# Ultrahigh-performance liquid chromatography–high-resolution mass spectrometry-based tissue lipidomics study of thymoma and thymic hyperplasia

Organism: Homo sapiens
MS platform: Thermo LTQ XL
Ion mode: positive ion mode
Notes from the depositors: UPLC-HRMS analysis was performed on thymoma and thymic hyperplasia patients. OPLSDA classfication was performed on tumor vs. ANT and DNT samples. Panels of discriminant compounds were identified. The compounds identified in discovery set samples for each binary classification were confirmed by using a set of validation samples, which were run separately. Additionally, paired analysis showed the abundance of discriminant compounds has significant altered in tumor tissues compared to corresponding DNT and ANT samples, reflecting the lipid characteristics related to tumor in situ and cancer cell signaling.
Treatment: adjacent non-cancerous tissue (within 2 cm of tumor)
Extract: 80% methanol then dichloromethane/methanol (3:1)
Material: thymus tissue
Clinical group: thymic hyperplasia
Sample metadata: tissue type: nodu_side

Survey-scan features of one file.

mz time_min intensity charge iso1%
593.596 14.31 2.1e4 1 49
675.675 14.31 2.0e4 1 39
813.736 14.31 1.9e4 - -
638.654 14.31 8.2e3 - -
385.343 14.31 7.1e3 - -
845.608 14.33 9.1e3 - -
732.612 14.33 7.3e3 - -
813.775 14.33 6.4e3 - -
844.605 14.37 1.8e4 - -
926.743 14.39 2.4e4 1 67
876.682 14.39 1.8e4 - -
840.574 14.39 8.2e3 - -
816.573 14.39 7.9e3 - -
690.602 14.39 7.6e3 - -
666.639 14.41 2.7e4 1 48
954.774 14.41 1.6e4 1 67
790.689 14.41 1.6e4 - -
832.239 14.42 3.6e4 1 68
872.636 14.42 1.5e4 1 54
385.339 14.42 7.7e3 - -
766.655 14.44 1.6e4 - -
826.665 14.45 1.4e4 - -
859.722 14.45 6.6e3 - -
778.655 14.45 6.2e3 - -
801.618 14.47 9.7e3 - -
850.666 14.47 7.1e3 1 52
901.731 14.47 6.9e3 - -
608.597 14.49 1.2e4 1 29
801.713 14.49 1.0e4 - -
868.604 14.49 9.5e3 - -
823.664 14.49 7.7e3 - -
946.771 14.49 7.4e3 1 66
384.364 14.50 9.4e3 - -
818.589 14.52 2.8e4 - -
833.709 14.52 1.6e4 1 49
223.149 14.52 1.4e4 - -
909.715 14.52 1.2e4 1 75
200.169 14.52 9.1e3 - -
384.337 14.53 2.1e4 - -
812.698 14.53 8.6e3 - -
871.645 14.53 7.4e3 - -
339.337 14.53 7.4e3 - -
642.602 14.53 6.3e3 - -
679.671 14.55 3.1e4 1 52
656.595 14.55 1.1e4 - -
429.377 14.55 8.5e3 - -
801.656 14.55 8.2e3 - -
872.717 14.55 7.9e3 - -
616.601 14.57 1.0e4 1 46
267.983 14.57 8.1e3 - -
1017.952 14.57 7.7e3 1 76
830.689 14.57 7.7e3 - -
776.653 14.58 1.6e4 1 48
819.592 14.58 1.4e4 - -
338.332 14.58 1.1e4 - -
831.693 14.58 1.1e4 1 59
200.166 14.58 1.1e4 - -
710.517 14.58 7.6e3 - -
151.035 14.58 7.4e3 - -
920.754 14.58 6.9e3 1 59
522.560 14.58 6.5e3 - -
852.683 14.60 5.3e4 1 45
834.636 14.60 2.1e4 1 60
122.096 14.60 1.7e4 - -
614.571 14.60 1.6e4 - -
666.603 14.60 1.6e4 1 54
429.397 14.60 1.5e4 - -
429.419 14.60 1.3e4 - -
904.714 14.60 1.1e4 1 69
780.634 14.60 1.0e4 - -
668.618 14.61 1.9e4 1 40
198.293 14.61 1.5e4 - -
792.671 14.61 1.2e4 - -
645.542 14.61 1.1e4 - -
429.362 14.61 1.0e4 - -
908.732 14.61 1.0e4 - -
878.743 14.61 9.6e3 1 57
661.516 14.61 7.6e3 - -
952.759 14.61 7.2e3 1 69
767.659 14.61 7.1e3 - -
635.643 14.61 6.6e3 - -
619.526 14.61 6.4e3 - -
803.671 14.63 1.8e4 1 35
935.730 14.63 1.3e4 - -
960.812 14.63 7.8e3 - -
934.795 14.63 7.0e3 - -
876.728 14.65 8.9e3 1 68
815.687 14.66 3.4e4 - -
808.621 14.66 3.0e4 1 51
522.596 14.66 9.9e3 - -
752.639 14.66 8.5e3 - -
580.602 14.66 6.9e3 - -
677.691 14.68 2.1e4 1 61
798.681 14.69 1.9e4 - -
628.599 14.69 1.4e4 1 53
1136.802 14.69 1.1e4 1 65
830.705 14.69 9.8e3 - -
227.164 14.69 7.6e3 - -
989.957 14.71 2.8e4 1 71
727.624 14.71 2.1e4 1 42
429.392 14.71 1.2e4 - -
812.541 14.71 8.9e3 - -
1046.792 14.71 7.4e3 - -
429.358 14.71 7.4e3 - -
925.689 14.71 6.7e3 - -
828.684 14.73 5.4e4 1 47
810.637 14.73 2.7e4 1 71
682.487 14.73 7.4e3 - -
907.698 14.74 9.9e3 1 58
384.339 14.76 1.7e4 - -
958.806 14.77 4.1e4 1 66
956.791 14.77 3.7e4 1 68
681.483 14.77 3.2e4 - -
251.144 14.77 1.7e4 - -
663.453 14.77 1.5e4 - -
880.715 14.77 1.5e4 - -
936.733 14.77 8.9e3 - -
200.166 14.77 7.1e3 - -
784.622 14.79 3.1e4 1 42
429.416 14.79 1.8e4 - -
265.196 14.79 1.0e4 - -
818.662 14.79 9.3e3 1 69
951.704 14.79 7.0e3 - -
385.360 14.79 6.9e3 - -
606.635 14.79 6.8e3 - -
902.744 14.81 5.7e4 1 57
974.750 14.81 1.9e4 1 57
844.677 14.82 1.8e4 1 50
198.296 14.82 1.5e4 - -
738.624 14.82 8.5e3 1 58
815.579 14.82 6.4e3 - -
429.360 14.82 6.3e3 - -
928.760 14.84 6.5e4 1 67
429.394 14.84 1.3e4 - -
843.721 14.84 1.3e4 - -
816.665 14.84 1.2e4 - -
764.639 14.84 1.1e4 1 55
933.715 14.84 9.9e3 1 75
606.605 14.84 7.9e3 - -
604.602 14.84 6.4e3 - -
622.613 14.85 7.2e4 1 35
837.680 14.85 2.5e4 1 50
656.581 14.85 1.9e4 1 42
894.693 14.85 1.1e4 1 69
934.795 14.85 7.4e3 - -
203.928 14.85 6.9e3 - -
836.651 14.85 6.3e3 1 65
885.663 14.87 1.7e4 1 59
860.636 14.87 7.8e3 1 72
385.343 14.87 7.5e3 - -
134.987 14.87 7.4e3 - -
687.553 14.87 6.9e3 - -
312.017 14.87 6.5e3 - -
800.635 14.87 6.4e3 - -
283.019 14.87 6.2e3 - -
710.629 14.89 5.8e4 1 46
670.610 14.89 3.8e4 1 35
736.645 14.89 3.5e4 1 46
630.617 14.89 3.3e4 1 33
1031.967 14.89 1.6e4 1 77
200.160 14.89 1.1e4 - -
1053.949 14.89 1.0e4 1 69
772.273 14.89 7.4e3 1 67
815.754 14.89 6.8e3 - -
664.456 14.89 6.3e3 - -
734.628 14.90 2.2e4 1 55
631.619 14.90 1.2e4 - -
231.117 14.90 6.9e3 - -
649.617 14.92 7.9e3 - -
948.786 14.92 7.8e3 1 63
762.660 14.92 6.9e3 - -
922.770 14.92 6.5e3 - -
429.366 14.93 7.9e3 - -
760.643 14.93 7.4e3 - -
906.776 14.95 6.3e4 1 58
870.693 14.95 1.8e4 1 57
852.645 14.97 8.1e3 - -
780.672 14.97 7.6e3 - -
130.086 14.97 7.4e3 - -
802.633 14.98 5.1e4 1 36
812.697 14.98 2.7e4 - -
938.779 14.98 2.4e4 - -
906.258 14.98 9.5e3 1 83
910.749 15.00 3.7e4 1 60
536.575 15.00 1.7e4 1 35
482.953 15.00 9.7e3 2 54
265.008 15.00 7.1e3 - -
384.357 15.01 2.7e4 - -
665.691 15.01 1.9e4 1 34
884.733 15.01 1.8e4 1 59
816.677 15.01 7.3e3 - -
939.783 15.03 1.6e4 - -
830.718 15.05 3.6e4 - -
384.336 15.06 2.1e4 - -
200.160 15.06 1.1e4 - -
880.760 15.06 9.4e3 1 58
429.396 15.08 2.0e4 - -
429.418 15.08 1.3e4 - -
828.645 15.08 9.5e3 1 48
144.102 15.08 6.6e3 - -
